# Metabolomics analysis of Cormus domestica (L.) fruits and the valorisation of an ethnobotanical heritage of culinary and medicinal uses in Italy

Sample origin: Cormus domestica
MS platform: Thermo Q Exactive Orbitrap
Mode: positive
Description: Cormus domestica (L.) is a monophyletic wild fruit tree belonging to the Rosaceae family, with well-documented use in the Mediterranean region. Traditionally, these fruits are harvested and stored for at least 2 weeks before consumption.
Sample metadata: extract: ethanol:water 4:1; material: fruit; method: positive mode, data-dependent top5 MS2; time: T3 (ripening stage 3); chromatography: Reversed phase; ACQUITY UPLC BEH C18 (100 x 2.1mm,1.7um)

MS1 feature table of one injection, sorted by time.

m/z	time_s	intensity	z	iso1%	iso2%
247.1302	489	2.1e6	-	-	-
269.1746	489	1.5e6	-	-	-
207.1380	489	1.5e6	-	-	-
334.2738	489	5.6e5	-	-	-
105.9628	489	5.2e5	-	-	-
319.1877	489	1.0e6	-	-	-
527.3342	489	1.0e6	-	-	-
125.9861	490	4.8e6	-	-	-
160.0053	490	1.2e6	-	-	-
235.1301	490	8.9e5	-	-	-
411.2353	490	7.0e5	-	-	-
319.1514	491	3.1e6	-	-	-
297.1693	491	2.6e6	-	-	-
308.1853	491	1.9e6	-	-	-
330.1673	491	1.5e6	-	-	-
367.1724	491	1.3e6	-	-	-
346.3102	492	4.2e6	-	-	-
355.2453	492	1.4e6	-	-	-
246.2426	492	1.3e6	-	-	-
249.2058	493	2.0e6	-	-	-
253.1408	493	1.8e6	-	-	-
263.0560	493	1.5e6	-	-	-
149.1323	493	6.6e5	-	-	-
141.9584	494	4.1e6	-	-	-
227.1639	494	1.8e6	-	-	-
194.1175	494	1.2e6	-	-	-
195.1379	494	1.2e6	-	-	-
193.1194	494	8.0e5	-	-	-
348.9898	494	1.7e6	-	-	-
350.9868	494	1.7e6	-	-	-
327.0079	494	1.5e6	-	-	-
329.0050	494	1.4e6	-	-	-
223.0634	494	6.1e5	-	-	-
352.9837	494	5.5e5	-	-	-
233.1745	495	8.4e5	-	-	-
364.3207	495	7.4e5	-	-	-
211.1329	495	7.3e5	-	-	-
317.1358	496	6.4e6	1	16	-
237.1458	496	2.4e6	-	-	-
171.1377	496	1.4e6	-	-	-
277.1432	496	1.3e6	-	-	-
215.1640	496	7.7e5	-	-	-
186.9809	496	6.9e5	-	-	-
423.1987	496	6.4e5	-	-	-
405.2245	496	5.5e5	-	-	-
407.2401	496	4.8e5	-	-	-
149.0231	497	1.3e6	-	-	-
311.1828	497	1.3e6	-	-	-
213.1847	497	6.4e5	-	-	-
348.3259	498	2.7e6	-	-	-
172.1694	498	2.5e6	-	-	-
194.1513	498	1.0e6	-	-	-
461.2352	498	6.0e5	-	-	-
276.2685	498	5.6e6	1	20	-
267.1565	498	2.5e6	-	-	-
348.2742	498	2.4e6	-	-	-
259.0939	498	2.4e6	-	-	-
295.2266	498	2.3e6	-	-	-
163.0388	498	1.5e6	-	-	-
181.1585	498	6.8e5	-	-	-
369.1952	498	5.6e5	-	-	-
375.2123	498	5.5e5	-	-	-
249.1095	498	4.8e5	-	-	-
253.1796	499	2.9e6	1	15	-
409.2194	499	1.3e6	1	26	-
235.1683	499	1.0e6	-	-	-
336.2895	499	6.3e5	-	-	-
346.3102	500	4.4e6	-	-	-
275.1616	500	4.0e6	1	15	-
181.1221	500	1.0e6	-	-	-
263.1252	501	1.7e6	-	-	-
351.2140	501	1.5e6	1	22	-
469.3309	501	6.5e5	-	-	-
505.3523	501	5.2e5	-	-	-
527.3341	502	2.6e6	1	35	-
367.1724	502	9.0e5	-	-	-
141.9584	502	3.9e6	-	-	-
299.1827	502	2.5e6	-	-	-
483.2563	502	5.5e5	-	-	-
333.1670	502	4.9e5	-	-	-
348.3258	503	3.6e6	-	-	-
185.9745	503	2.0e6	-	-	-
321.2034	503	9.1e5	-	-	-
192.0082	503	4.8e5	-	-	-
255.1563	504	6.2e6	1	14	-
125.9861	504	4.7e6	-	-	-
311.2192	504	2.0e6	-	-	-
244.2269	504	2.0e6	-	-	-
351.1775	504	1.8e6	-	-	-
187.1327	504	1.4e6	-	-	-
305.2085	504	1.3e6	-	-	-
201.1483	504	1.3e6	-	-	-
191.1792	504	1.2e6	-	-	-
271.2265	504	1.1e6	-	-	-
253.2159	504	9.9e5	-	-	-
272.2581	504	9.2e5	-	-	-
151.1480	504	6.4e5	-	-	-
267.1564	505	1.5e6	-	-	-
317.1356	505	8.8e5	-	-	-
259.1666	505	8.3e5	-	-	-
385.2194	506	7.6e5	-	-	-
285.2058	506	4.9e5	-	-	-
307.1877	507	1.7e6	1	18	-
170.0962	507	8.1e5	-	-	-
299.2214	507	6.4e5	-	-	-
245.1745	507	5.4e5	-	-	-
153.1272	507	1.0e6	-	-	-
227.1639	508	2.5e6	-	-	-
343.2089	508	1.5e6	-	-	-
209.1536	508	1.3e6	-	-	-
505.3342	508	9.6e5	1	33	-
129.0520	509	4.9e6	-	-	-
249.1095	509	9.4e5	-	-	-
347.2189	509	5.0e5	-	-	-
143.1065	511	4.3e6	-	-	-
348.3258	511	3.7e6	-	-	-
317.1722	511	3.3e6	-	-	-
252.2319	511	2.0e6	-	-	-
277.1787	511	1.5e6	-	-	-
231.1588	511	8.9e5	-	-	-
346.3102	511	6.1e6	1	23	-
437.1931	511	5.6e6	1	28	-
415.2111	511	1.8e6	-	-	-
432.2376	511	8.1e5	-	-	-
149.0960	511	6.8e5	-	-	-
228.2320	512	8.0e5	-	-	-
377.2295	512	4.8e5	-	-	-
307.2242	513	6.0e6	1	19	-
306.2637	513	1.5e6	-	-	-
267.2317	513	1.2e6	-	-	-
311.2196	513	8.9e5	-	-	-
383.1994	513	8.0e5	-	-	-
319.1880	513	7.5e5	-	-	-
105.0334	514	2.7e6	-	-	-
167.0702	514	1.4e6	-	-	-
263.1616	514	1.0e6	-	-	-
258.2791	515	8.6e5	-	-	-
333.1671	515	5.9e5	-	-	-
341.1569	516	5.9e6	1	16	-
125.9861	516	4.5e6	-	-	-
228.2684	516	1.1e6	-	-	-
319.1751	516	1.0e6	-	-	-
259.1303	516	5.5e5	-	-	-
353.2297	517	3.6e6	1	19	-
615.4035	517	2.8e6	-	-	-
275.1616	517	2.0e6	-	-	-
253.1796	517	1.5e6	-	-	-
637.3852	517	1.4e6	-	-	-
227.1638	517	1.4e6	-	-	-
308.1852	517	1.1e6	-	-	-
327.1785	517	9.1e5	-	-	-
330.1674	517	7.5e5	-	-	-
165.9877	517	4.9e5	-	-	-
340.3572	518	5.8e5	-	-	-
337.1043	518	5.8e5	-	-	-
331.1877	518	5.6e5	-	-	-
253.1408	519	5.3e6	1	14	9
231.1589	519	1.8e6	-	-	-
281.1722	519	1.0e6	-	-	-
217.1042	519	8.7e5	-	-	-
335.2191	520	4.2e6	1	16	-
141.9584	520	3.4e6	-	-	-
129.1272	520	3.0e6	-	-	-
313.2371	520	9.4e5	-	-	-
242.2839	520	9.1e5	-	-	-
361.2346	520	8.7e5	-	-	-
467.2614	520	6.3e5	-	-	-
221.1508	520	5.0e5	-	-	-
299.1617	520	4.8e6	-	-	-
348.3259	520	4.1e6	1	25	-
111.1167	520	3.8e6	-	-	-
318.3001	520	3.8e6	1	19	-
221.1171	520	2.4e6	-	-	-
277.1791	520	1.3e6	-	-	-
217.1796	520	1.2e6	-	-	-
309.2052	520	1.1e6	-	-	-
349.1983	520	1.1e6	-	-	-
340.2820	520	7.8e5	-	-	-
115.0388	520	7.1e5	-	-	-
319.1515	520	6.4e5	-	-	-
301.1321	520	5.8e5	-	-	-
199.1691	521	4.3e6	1	13	-
251.1979	521	1.9e6	-	-	-
267.1565	521	1.3e6	-	-	-
362.3261	521	8.7e5	-	-	-
132.9581	522	5.7e6	-	-	-
140.0680	522	1.6e6	-	-	-
393.2244	522	7.4e5	-	-	-
181.0830	522	7.1e5	-	-	-
145.0494	523	5.0e6	-	-	-
151.0050	523	4.5e6	-	-	-
290.2841	523	2.9e6	-	-	-
172.1694	524	3.1e6	-	-	-
194.1513	524	1.2e6	-	-	-
272.2582	524	8.3e5	-	-	-
340.2578	524	6.2e5	-	-	-
362.3051	524	6.1e5	-	-	-
393.2609	524	5.6e5	-	-	-
347.1828	524	4.8e5	-	-	-
317.2084	524	1.1e6	-	-	-
476.2639	526	5.6e6	-	-	-
446.2534	526	4.8e6	-	-	-
145.0493	526	4.7e6	-	-	-
329.2298	526	8.0e5	-	-	-
228.2320	526	5.7e5	-	-	-
119.0852	527	4.5e6	-	-	-
135.0802	527	3.8e6	-	-	-
243.0958	527	3.6e6	2	32	-
867.3709	527	2.9e6	1	52	-
614.4411	527	2.8e6	-	-	-
499.1635	527	2.6e6	-	-	-
488.3003	527	2.4e6	-	-	-
281.1382	527	2.2e6	-	-	-
846.4416	527	2.1e6	-	-	-
333.2034	527	1.5e6	-	-	-
523.1302	527	1.5e6	-	-	-
505.1806	527	1.4e6	-	-	-
515.1358	527	1.2e6	-	-	-
270.2789	527	8.4e5	-	-	-
236.0878	527	7.3e5	-	-	-
502.2797	527	6.5e5	-	-	-
274.2738	528	1.0e6	-	-	-
197.1535	528	1.0e6	-	-	-
348.3258	528	5.7e6	1	27	-
318.2789	528	2.1e6	-	-	-
211.1691	529	8.0e5	-	-	-
233.1509	529	6.6e5	-	-	-
225.1459	529	6.6e5	-	-	-
141.9584	530	3.0e6	-	-	-
419.2400	530	1.8e6	-	-	-
231.2457	530	1.6e6	-	-	-
212.2370	530	1.4e6	-	-	-
186.2214	530	1.3e6	-	-	-
207.1350	530	1.2e6	-	-	-
143.0336	530	6.1e5	-	-	-
563.3761	530	6.0e5	-	-	-
167.1428	530	5.0e5	-	-	-
301.2848	531	1.6e6	-	-	-
263.1978	531	1.1e6	-	-	-
295.2266	532	1.5e6	-	-	-
223.1665	532	1.5e6	-	-	-
183.1741	532	5.8e5	-	-	-
203.1793	532	5.7e5	-	-	-
323.2190	532	3.6e6	1	17	-
165.1635	532	6.1e5	-	-	-
243.1353	532	5.8e5	-	-	-
219.1368	532	5.4e5	-	-	-
145.0493	533	5.1e6	-	-	-
296.2195	533	2.5e6	-	-	-
186.1850	533	1.8e6	-	-	-
228.1956	533	1.1e6	-	-	-
330.2635	533	1.1e6	-	-	-
302.2838	533	7.8e5	-	-	-
208.1669	533	6.6e5	-	-	-
254.2475	534	3.8e6	-	-	-
335.2189	534	3.2e6	1	18	-
241.1769	534	1.6e6	-	-	-
361.1981	534	1.5e6	-	-	-
256.2632	534	6.9e5	-	-	-
271.2265	535	3.1e6	1	17	-
140.0680	535	1.6e6	-	-	-
237.1457	535	1.4e6	-	-	-
247.1665	535	1.2e6	-	-	-
367.2453	535	1.0e6	-	-	-
265.1408	535	7.9e5	-	-	-
193.1948	535	6.2e5	-	-	-
211.2054	535	6.2e5	-	-	-
101.0082	536	2.0e6	-	-	-
257.2108	536	1.4e6	-	-	-
141.9584	536	3.1e6	-	-	-
321.2397	536	4.9e5	-	-	-
173.9847	537	4.4e6	-	-	-
265.1771	537	1.7e6	-	-	-
191.1792	537	1.4e6	-	-	-
173.0781	537	1.1e6	-	-	-
198.1850	537	1.1e6	-	-	-
135.1166	537	8.7e5	-	-	-
153.1272	537	7.9e5	-	-	-
331.1877	537	6.7e5	-	-	-
102.1276	538	5.8e6	-	-	-
230.2476	538	5.0e6	-	-	-
221.1170	538	2.5e6	-	-	-
294.2062	538	2.2e6	-	-	-
337.2349	538	1.2e6	-	-	-
161.0959	538	6.3e5	-	-	-
283.1878	538	6.1e5	-	-	-
297.2423	539	3.0e6	1	22	-
365.2296	539	8.2e5	-	-	-
239.2003	539	4.9e5	-	-	-
279.2316	539	4.8e5	-	-	-
359.2400	540	6.3e6	-	-	-
354.2846	540	3.8e6	-	-	-
415.2110	540	3.7e6	-	-	-
149.0959	540	3.1e6	-	-	-
453.1670	540	2.4e6	-	-	-
311.1610	540	1.3e6	-	-	-
289.1784	540	9.1e5	-	-	-
325.2353	540	6.1e5	-	-	-
318.2788	541	4.3e6	-	-	-
340.2580	541	8.2e5	-	-	-
227.1638	541	5.0e6	-	-	-
295.2268	541	3.6e6	-	-	-
195.1377	541	2.8e6	-	-	-
338.2610	541	2.6e6	-	-	-
213.1480	541	1.9e6	-	-	-
330.2630	541	1.9e6	-	-	-
309.2426	541	1.6e6	-	-	-
277.2167	541	1.4e6	-	-	-
93.0545	541	1.2e6	-	-	-
409.2558	541	1.2e6	-	-	-
259.1665	541	1.1e6	-	-	-
288.9894	541	1.0e6	-	-	-
348.3254	542	4.2e6	1	27	-
76.0735	542	4.1e6	-	-	-
212.2368	542	4.1e6	-	-	-
134.0961	542	2.0e6	-	-	-
333.2031	542	1.6e6	-	-	-
76.3243	542	1.3e6	-	-	-
149.1323	542	1.1e6	-	-	-
306.8949	542	1.0e6	-	-	-
209.1533	542	9.6e5	-	-	-
172.9877	542	7.5e5	-	-	-
177.1271	542	6.7e5	-	-	-
249.1820	543	5.6e6	-	-	-
127.0388	543	5.1e6	-	-	-
209.1897	543	1.2e6	-	-	-
116.9881	543	1.1e6	-	-	-
116.9891	543	9.9e5	-	-	-
223.2054	543	8.1e5	-	-	-
297.0493	543	4.9e5	-	-	-
221.1896	544	1.1e6	-	-	-
265.2137	544	1.0e6	-	-	-
142.9492	544	5.5e6	-	-	-
183.1353	544	3.4e6	-	-	-
281.1722	544	1.2e6	-	-	-
377.2657	544	6.3e5	-	-	-
261.1826	544	5.7e5	-	-	-
270.2424	544	5.7e5	-	-	-
81.0319	544	5.7e5	-	-	-
173.9847	545	3.9e6	-	-	-
292.2243	545	1.6e6	-	-	-
471.3465	546	6.0e6	1	31	-
302.2840	546	2.9e6	-	-	-
453.3356	546	1.8e6	-	-	-
221.1170	546	8.4e5	-	-	-
325.1982	547	2.6e6	-	-	-
272.2581	547	2.5e6	-	-	-
140.0680	547	2.1e6	-	-	-
267.1564	547	1.3e6	-	-	-
405.2609	547	8.0e5	-	-	-
347.2188	547	6.5e5	-	-	-
338.2604	548	3.2e6	1	23	34
141.9584	549	2.5e6	-	-	-
267.1930	549	9.4e5	-	-	-
290.2840	549	4.6e6	1	21	-
257.1509	549	2.2e6	-	-	-
153.0700	549	5.0e5	-	-	-
331.1877	550	1.7e6	-	-	-
337.0746	550	1.2e6	1	16	-
163.0752	550	6.6e5	-	-	-
321.2399	550	6.6e5	-	-	-
161.0958	551	2.0e6	-	-	-
365.1356	551	1.7e6	-	-	-
244.2632	551	1.1e6	-	-	-
329.2795	551	9.6e5	-	-	-
323.2555	551	8.9e5	-	-	-
241.2159	551	6.6e5	-	-	-
132.9581	552	5.0e6	-	-	-
421.2920	552	5.7e5	-	-	-
351.2140	552	5.3e5	-	-	-
397.2559	552	4.9e5	-	-	-
437.1930	553	3.7e6	1	27	-
267.1564	553	2.2e6	-	-	-
361.1981	553	1.7e6	-	-	-
285.2422	553	6.4e5	-	-	-
393.2244	553	5.3e5	-	-	-
245.1745	553	5.0e5	-	-	-
339.2157	553	4.9e5	-	-	-
293.2089	554	2.6e6	1	17	-
287.1980	554	1.3e6	-	-	-
353.2298	554	9.6e5	-	-	-
249.1847	555	5.1e6	1	18	-
173.9847	555	4.1e6	-	-	-
141.9584	555	2.8e6	-	-	-
271.1666	555	2.4e6	-	-	-
301.1772	555	1.6e6	-	-	-
378.3210	555	1.2e6	-	-	-
119.0854	555	8.1e5	-	-	-
294.2403	555	7.5e5	-	-	-
296.2213	555	5.6e5	-	-	-
194.1175	555	4.9e5	-	-	-
281.1721	556	1.4e6	-	-	-
256.2632	556	1.3e6	-	-	-
309.2035	557	2.9e6	1	19	-
453.3359	557	2.1e6	-	-	-
342.2634	557	1.1e6	-	-	-
187.1327	557	8.8e5	-	-	-
195.1378	557	3.9e6	-	-	-
357.2009	557	3.3e6	1	19	-
277.2160	557	2.6e6	1	20	-
